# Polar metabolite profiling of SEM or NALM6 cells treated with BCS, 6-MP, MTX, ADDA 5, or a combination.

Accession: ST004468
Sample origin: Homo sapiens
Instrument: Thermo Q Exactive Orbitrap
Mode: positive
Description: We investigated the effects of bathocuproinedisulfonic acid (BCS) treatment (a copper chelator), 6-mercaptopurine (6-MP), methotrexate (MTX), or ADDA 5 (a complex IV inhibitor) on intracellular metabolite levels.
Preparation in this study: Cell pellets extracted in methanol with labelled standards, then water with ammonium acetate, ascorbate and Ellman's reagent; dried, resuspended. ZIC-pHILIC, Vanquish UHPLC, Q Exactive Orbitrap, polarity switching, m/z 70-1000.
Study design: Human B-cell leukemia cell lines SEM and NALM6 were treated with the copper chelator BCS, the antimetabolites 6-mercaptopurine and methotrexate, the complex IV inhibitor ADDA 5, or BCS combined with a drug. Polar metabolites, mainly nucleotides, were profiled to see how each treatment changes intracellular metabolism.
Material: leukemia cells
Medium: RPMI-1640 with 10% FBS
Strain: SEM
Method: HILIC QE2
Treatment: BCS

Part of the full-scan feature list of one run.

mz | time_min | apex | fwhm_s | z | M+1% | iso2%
680.479 | 12.73 | 9.2e4 | 77 | - | - | -
710.220 | 12.76 | 4.3e5 | 45 | - | - | -
189.160 | 12.76 | 2.1e5 | 19 | - | - | -
369.249 | 12.76 | 1.5e5 | 24 | - | - | -
370.076 | 12.76 | 1.1e5 | 19 | - | - | -
320.001 | 12.76 | 1.1e5 | 19 | - | - | -
206.055 | 12.76 | 1.0e5 | 22 | - | - | -
403.061 | 12.76 | 9.1e4 | 15 | - | - | -
706.511 | 12.76 | 8.9e4 | 13 | - | - | -
709.790 | 12.78 | 3.7e5 | 48 | - | - | -
392.082 | 12.78 | 1.5e5 | 19 | - | - | -
993.907 | 12.78 | 1.3e5 | 24 | - | - | -
827.755 | 12.78 | 1.2e5 | 22 | 1 | 77 | -
710.077 | 12.81 | 5.1e5 | 38 | - | - | -
243.965 | 12.81 | 3.7e5 | 18 | - | - | -
828.423 | 12.81 | 2.7e5 | 21 | - | - | -
993.305 | 12.81 | 1.6e5 | 32 | - | - | -
284.991 | 12.81 | 8.7e4 | 16 | - | - | -
424.102 | 12.83 | 6.8e5 | 12 | 1 | 17 | -
402.087 | 12.83 | 5.0e5 | 17 | 1 | 13 | -
993.707 | 12.83 | 1.9e5 | 21 | - | - | -
710.506 | 12.83 | 1.4e5 | 30 | - | - | -
304.023 | 12.83 | 1.3e5 | 21 | - | - | -
407.043 | 12.86 | 4.7e5 | 18 | 1 | 14 | -
480.098 | 12.86 | 4.4e5 | 17 | 1 | 19 | -
463.071 | 12.86 | 2.7e5 | 20 | 1 | 24 | -
333.093 | 12.88 | 6.6e5 | 14 | 1 | 13 | -
485.054 | 12.88 | 2.8e5 | 18 | - | - | -
321.045 | 12.88 | 2.1e5 | 27 | - | - | -
343.027 | 12.88 | 9.2e4 | 29 | - | - | -
359.058 | 12.91 | 3.6e5 | 99 | - | - | -
398.092 | 12.91 | 1.8e5 | 108 | - | - | -
301.055 | 12.93 | 1.4e5 | 20 | - | - | -
621.694 | 12.93 | 1.4e5 | 32 | - | - | -
334.077 | 12.96 | 8.3e5 | 14 | 1 | 13 | -
536.007 | 12.98 | 1.4e5 | 26 | - | - | -
406.059 | 13.01 | 2.2e5 | 20 | - | - | -
511.093 | 13.01 | 1.4e5 | 21 | - | - | -
133.097 | 13.03 | 5.9e5 | 21 | 1 | 6 | -
116.071 | 13.03 | 4.3e5 | 20 | - | - | -
115.087 | 13.03 | 1.1e5 | 20 | - | - | -
253.104 | 13.06 | 2.1e5 | 53 | - | - | -
162.961 | 13.09 | 1.3e5 | 30 | - | - | -
339.055 | 13.16 | 1.7e5 | 14 | - | - | -
545.984 | 13.21 | 1.2e5 | 20 | - | - | -
545.965 | 13.24 | 7.3e5 | 18 | 1 | 26 | -
586.994 | 13.24 | 3.2e5 | 18 | 1 | 31 | 17
563.977 | 13.24 | 2.7e5 | 18 | 1 | 21 | 16
386.071 | 13.24 | 2.5e5 | 17 | 1 | 16 | -
152.057 | 13.24 | 1.8e5 | 60 | - | - | -
299.039 | 13.24 | 1.0e5 | 17 | - | - | -
598.068 | 13.24 | 9.3e4 | 14 | - | - | -
562.993 | 13.24 | 9.0e4 | 15 | - | - | -
380.082 | 13.26 | 7.6e5 | 17 | 1 | 14 | -
482.114 | 13.26 | 3.2e5 | 17 | 1 | 20 | -
171.029 | 13.26 | 2.7e5 | 17 | - | - | -
405.009 | 13.26 | 1.7e5 | 14 | - | - | -
567.948 | 13.26 | 1.2e5 | 20 | - | - | -
466.119 | 13.26 | 1.1e5 | 18 | - | - | -
401.011 | 13.29 | 4.7e5 | 18 | 1 | 16 | 8
317.050 | 13.29 | 3.1e5 | 15 | 1 | 13 | -
327.034 | 13.29 | 3.0e5 | 15 | 1 | 12 | -
153.018 | 13.29 | 1.8e5 | 17 | - | - | -
358.076 | 13.29 | 1.7e5 | 17 | - | - | -
341.048 | 13.29 | 1.5e5 | 17 | - | - | -
747.086 | 13.29 | 9.3e4 | 12 | - | - | -
407.020 | 13.31 | 1.5e5 | 18 | - | - | -
385.061 | 13.31 | 1.0e5 | 15 | - | - | -
377.119 | 13.34 | 1.7e5 | 14 | - | - | -
347.072 | 13.39 | 1.0e6 | 14 | 1 | 12 | 4
369.054 | 13.39 | 2.9e5 | 14 | - | - | -
286.055 | 13.39 | 1.2e5 | 17 | - | - | -
144.102 | 13.41 | 2.5e5 | 23 | - | - | -
513.120 | 13.41 | 9.6e4 | 20 | - | - | -
520.105 | 13.44 | 1.6e5 | 20 | 1 | 24 | -
161.129 | 13.47 | 3.5e5 | 20 | 1 | 8 | -
366.066 | 13.52 | 9.2e5 | 18 | 1 | 13 | 3
371.022 | 13.54 | 6.3e5 | 17 | 1 | 14 | -
331.029 | 13.54 | 2.5e5 | 18 | 1 | 16 | -
393.004 | 13.54 | 1.2e5 | 18 | - | - | -
301.055 | 13.70 | 1.5e5 | 17 | - | - | -
188.176 | 13.72 | 3.4e5 | 124 | 1 | 11 | -
234.982 | 13.80 | 9.2e4 | 35 | - | - | -
714.809 | 13.90 | 1.1e5 | 29 | - | - | -
714.558 | 13.90 | 9.0e4 | 17 | 3 | 104 | -
203.103 | 13.93 | 1.3e5 | 57 | - | - | -
369.053 | 13.93 | 9.4e4 | 15 | - | - | -
347.072 | 13.95 | 4.5e5 | 14 | 1 | 14 | -
246.181 | 13.98 | 5.5e5 | 20 | 1 | 13 | -
360.032 | 14.00 | 9.3e5 | 14 | 1 | 16 | 7
366.040 | 14.00 | 6.0e5 | 15 | 1 | 13 | -
276.071 | 14.00 | 5.6e5 | 14 | 1 | 11 | -
194.045 | 14.00 | 5.3e5 | 12 | 1 | 10 | -
286.055 | 14.00 | 4.2e5 | 12 | 1 | 12 | -
258.061 | 14.00 | 3.1e5 | 14 | 1 | 12 | -
464.007 | 14.00 | 1.8e5 | 15 | - | - | -
240.050 | 14.00 | 1.2e5 | 12 | - | - | -
212.055 | 14.03 | 3.7e5 | 12 | 1 | 12 | -
474.085 | 14.03 | 1.9e5 | 58 | - | - | -
441.135 | 14.03 | 1.6e5 | 14 | - | - | -
388.022 | 14.03 | 1.5e5 | 15 | - | - | -
385.072 | 14.03 | 1.2e5 | 12 | - | - | -
687.109 | 14.03 | 1.0e5 | 12 | - | - | -
101.071 | 14.05 | 3.9e5 | 138 | - | - | -
403.048 | 14.10 | 1.6e5 | 20 | - | - | -
714.642 | 14.13 | 1.5e5 | 6 | - | - | -
136.100 | 14.16 | 1.2e5 | 20 | - | - | -
154.124 | 14.18 | 1.6e5 | 20 | - | - | -
84.081 | 14.18 | 9.2e4 | 23 | - | - | -
169.095 | 14.21 | 1.0e5 | 18 | - | - | -
199.091 | 14.23 | 1.4e5 | 22 | - | - | -
90.095 | 14.23 | 1.2e5 | 20 | - | - | -
714.725 | 14.23 | 8.7e4 | 23 | - | - | -
177.109 | 14.26 | 1.8e5 | 22 | - | - | -
507.055 | 14.39 | 8.9e4 | 25 | 1 | 23 | -
220.133 | 14.49 | 1.1e5 | 457 | - | - | -
74.096 | 14.54 | 7.4e5 | 288 | - | - | -
70.065 | 14.54 | 1.5e5 | 8 | - | - | -
366.066 | 14.57 | 2.0e5 | 21 | 1 | 17 | -
371.021 | 14.57 | 1.4e5 | 21 | - | - | -
349.040 | 14.57 | 1.0e5 | 26 | - | - | -
558.987 | 14.57 | 9.7e4 | 17 | - | - | -
175.125 | 14.59 | 2.1e5 | 9 | - | - | -
185.118 | 14.59 | 9.6e4 | 14 | - | - | -
175.127 | 14.64 | 3.8e5 | 14 | - | - | -
175.111 | 14.67 | 4.4e5 | 14 | - | - | -
175.108 | 14.67 | 1.5e5 | 18 | - | - | -
102.055 | 14.69 | 6.2e5 | 11 | - | - | -
317.049 | 14.69 | 1.0e5 | 23 | - | - | -
176.116 | 14.72 | 9.4e5 | 26 | 1 | 6 | 3
184.124 | 14.72 | 8.4e5 | 26 | - | - | -
74.096 | 14.72 | 7.3e5 | 11 | - | - | -
175.112 | 14.72 | 4.8e5 | 18 | - | - | -
116.071 | 14.72 | 2.8e5 | 30 | - | - | -
185.119 | 14.72 | 1.4e5 | 23 | - | - | -
238.115 | 14.72 | 1.2e5 | 24 | - | - | -
130.098 | 14.74 | 8.3e5 | 27 | 1 | 6 | -
219.083 | 14.74 | 5.6e5 | 23 | 1 | 8 | -
70.065 | 14.74 | 3.3e5 | 21 | - | - | -
167.104 | 14.74 | 2.8e5 | 26 | - | - | -
428.036 | 14.74 | 1.7e5 | 17 | - | - | -
433.331 | 14.74 | 1.4e5 | 486 | - | - | -
219.109 | 14.74 | 1.0e5 | 23 | - | - | -
75.075 | 14.74 | 9.1e4 | 8 | - | - | -
187.131 | 14.74 | 8.9e4 | 27 | - | - | -
175.127 | 14.77 | 4.2e5 | 17 | - | - | -
119.086 | 14.77 | 3.1e5 | 508 | 1 | 9 | -
138.105 | 14.77 | 2.7e5 | 26 | - | - | -
179.090 | 14.77 | 2.0e5 | 21 | - | - | -
229.091 | 14.77 | 1.5e5 | 21 | - | - | -
371.212 | 14.77 | 1.0e5 | 14 | - | - | -
207.109 | 14.79 | 3.3e5 | 24 | - | - | -
184.130 | 14.79 | 3.1e5 | 24 | - | - | -
157.109 | 14.79 | 1.6e5 | 26 | - | - | -
253.096 | 14.79 | 1.2e5 | 26 | - | - | -
185.120 | 14.79 | 1.1e5 | 29 | - | - | -
159.096 | 14.82 | 9.5e4 | 29 | - | - | -
185.136 | 14.84 | 1.3e5 | 20 | - | - | -
175.129 | 14.87 | 1.6e5 | 18 | - | - | -
74.096 | 14.89 | 7.7e5 | 12 | - | - | -
175.113 | 14.89 | 3.2e5 | 11 | - | - | -
521.064 | 14.97 | 7.3e5 | 18 | 1 | 22 | 10
543.047 | 15.00 | 2.0e5 | 20 | 1 | 37 | -
102.055 | 15.12 | 6.4e5 | 312 | - | - | -
159.077 | 15.23 | 1.3e5 | 40 | - | - | -
74.096 | 15.25 | 8.1e5 | 212 | 1 | 6 | -
149.023 | 15.36 | 1.1e6 | 6 | - | - | -
218.186 | 15.56 | 1.5e5 | 128 | - | - | -
475.970 | 15.85 | 8.9e4 | 22 | - | - | -
230.027 | 15.87 | 9.2e4 | 141 | - | - | -
88.076 | 15.90 | 7.1e5 | 271 | - | - | -
456.938 | 15.90 | 4.2e5 | 22 | 1 | 17 | 8
120.066 | 15.90 | 3.9e5 | 218 | - | - | -
430.000 | 15.90 | 3.7e5 | 20 | 1 | 14 | 6
434.956 | 15.90 | 2.9e5 | 20 | 1 | 14 | 9
276.195 | 15.92 | 1.0e6 | 528 | - | - | -
554.904 | 15.98 | 9.8e4 | 25 | 1 | 23 | -
339.264 | 16.05 | 1.1e5 | 141 | - | - | -
207.098 | 16.08 | 1.4e5 | 39 | - | - | -
189.087 | 16.18 | 9.4e4 | 40 | - | - | -
146.165 | 16.21 | 8.8e5 | 108 | - | - | -
172.133 | 16.21 | 1.6e5 | 489 | 1 | 11 | -
236.124 | 16.44 | 1.1e5 | 31 | - | - | -
798.997 | 16.49 | 2.0e5 | 28 | 1 | 37 | 21
139.018 | 16.54 | 1.0e5 | 337 | - | - | -
277.199 | 16.62 | 2.0e5 | 505 | - | - | -
128.954 | 16.78 | 8.1e5 | 115 | - | - | -
146.165 | 17.11 | 1.1e6 | 71 | - | - | -
177.087 | 17.11 | 1.4e5 | 37 | - | - | -
224.979 | 17.11 | 8.6e4 | 200 | - | - | -
421.000 | 17.35 | 1.1e5 | 22 | - | - | -
297.960 | 17.37 | 1.0e5 | 140 | - | - | -
164.103 | 17.37 | 9.9e4 | 129 | - | - | -
143.040 | 17.53 | 1.6e5 | 241 | - | - | -
142.939 | 17.63 | 1.9e5 | 208 | - | - | -
374.903 | 17.68 | 1.4e5 | 124 | 1 | 19 | -
142.948 | 17.79 | 9.4e4 | 212 | - | - | -
135.077 | 17.89 | 1.5e5 | 30 | - | - | -
149.023 | 17.92 | 1.1e6 | 43 | - | - | -
440.943 | 18.18 | 1.2e5 | 30 | 1 | 24 | -
